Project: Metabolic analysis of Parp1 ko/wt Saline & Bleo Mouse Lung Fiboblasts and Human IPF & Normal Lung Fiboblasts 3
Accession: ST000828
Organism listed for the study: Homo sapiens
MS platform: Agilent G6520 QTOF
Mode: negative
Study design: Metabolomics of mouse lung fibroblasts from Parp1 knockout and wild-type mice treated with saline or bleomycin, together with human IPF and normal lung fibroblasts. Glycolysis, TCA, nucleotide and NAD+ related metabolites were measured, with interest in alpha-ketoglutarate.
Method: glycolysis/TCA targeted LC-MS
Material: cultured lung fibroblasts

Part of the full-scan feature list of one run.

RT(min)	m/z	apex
6.84	293.174	7.5e2
6.84	232.926	7.0e2
6.84	113.021	5.7e2
6.84	150.933	5.4e2
6.84	1010.024	4.4e2
6.86	935.964	9.0e2
6.86	223.019	8.6e2
6.86	828.986	7.9e2
6.86	858.978	6.9e2
6.86	387.014	6.7e2
6.86	866.993	5.9e2
6.86	181.005	5.1e2
6.86	984.981	5.0e2
6.88	276.935	4.8e2
6.88	259.921	4.8e2
6.89	293.179	8.0e2
6.89	171.100	5.9e2
6.89	225.078	5.2e2
6.91	130.085	8.7e2
6.91	417.073	8.1e2
6.93	1006.969	5.4e2
6.94	1005.011	5.4e2
6.96	709.940	8.4e2
6.96	332.918	6.2e2
6.96	365.027	5.9e2
6.98	312.908	7.5e2
6.98	194.906	6.1e2
7.01	177.037	7.4e2
7.03	142.017	4.9e2
7.06	223.022	9.1e2
7.06	183.004	8.4e2
7.06	199.168	6.7e2
7.06	380.986	6.7e2
7.08	171.098	6.9e2
7.08	423.094	4.6e2
7.08	197.805	4.5e2
7.09	271.154	6.0e2
7.09	195.032	5.6e2
7.09	352.856	4.8e2
7.11	345.089	8.9e2
7.11	968.998	7.7e2
7.11	347.010	7.1e2
7.11	840.007	6.7e2
7.13	593.976	8.1e2
7.13	429.008	6.8e2
7.13	692.974	6.1e2
7.13	150.934	6.0e2
7.13	181.000	5.9e2
7.13	293.176	5.7e2
7.13	1092.139	5.4e2
7.13	960.990	5.3e2
7.13	1080.008	4.8e2
7.16	1005.010	5.9e2
7.18	332.914	6.5e2
7.18	316.061	6.4e2
7.18	314.907	4.8e2
7.19	279.230	6.7e2
7.19	257.924	6.2e2
7.19	423.087	5.2e2
7.21	365.029	7.6e2
7.23	174.990	7.9e2
7.24	136.892	8.0e2
7.24	269.247	7.2e2
7.24	113.022	6.1e2
7.24	92.927	6.0e2
7.24	380.989	5.5e2
7.26	257.240	5.6e2
7.28	909.994	5.6e2
7.28	130.992	5.0e2
7.28	201.039	5.0e2
7.28	960.985	4.8e2
7.28	725.521	4.7e2
7.29	796.022	9.8e2
7.29	225.079	6.8e2
7.29	269.244	6.7e2
7.31	1034.991	8.1e2
7.31	959.251	7.1e2
7.31	250.038	7.0e2
7.31	1031.999	5.9e2
7.32	305.021	9.8e2
7.32	276.932	5.1e2
7.32	503.967	4.8e2
7.34	138.020	6.0e2
7.36	757.979	7.4e2
7.36	341.004	6.3e2
7.36	225.083	5.8e2
7.37	470.365	6.5e2
7.41	481.960	6.3e2
7.41	279.235	4.7e2
7.42	357.927	1.0e3
7.42	271.157	5.4e2
7.44	968.999	9.4e2
7.44	235.177	8.9e2
7.44	345.012	8.4e2
7.44	311.166	7.8e2
7.44	469.943	7.5e2
7.44	867.001	7.1e2
7.44	242.176	6.9e2
7.44	960.977	6.2e2
7.44	269.242	6.2e2
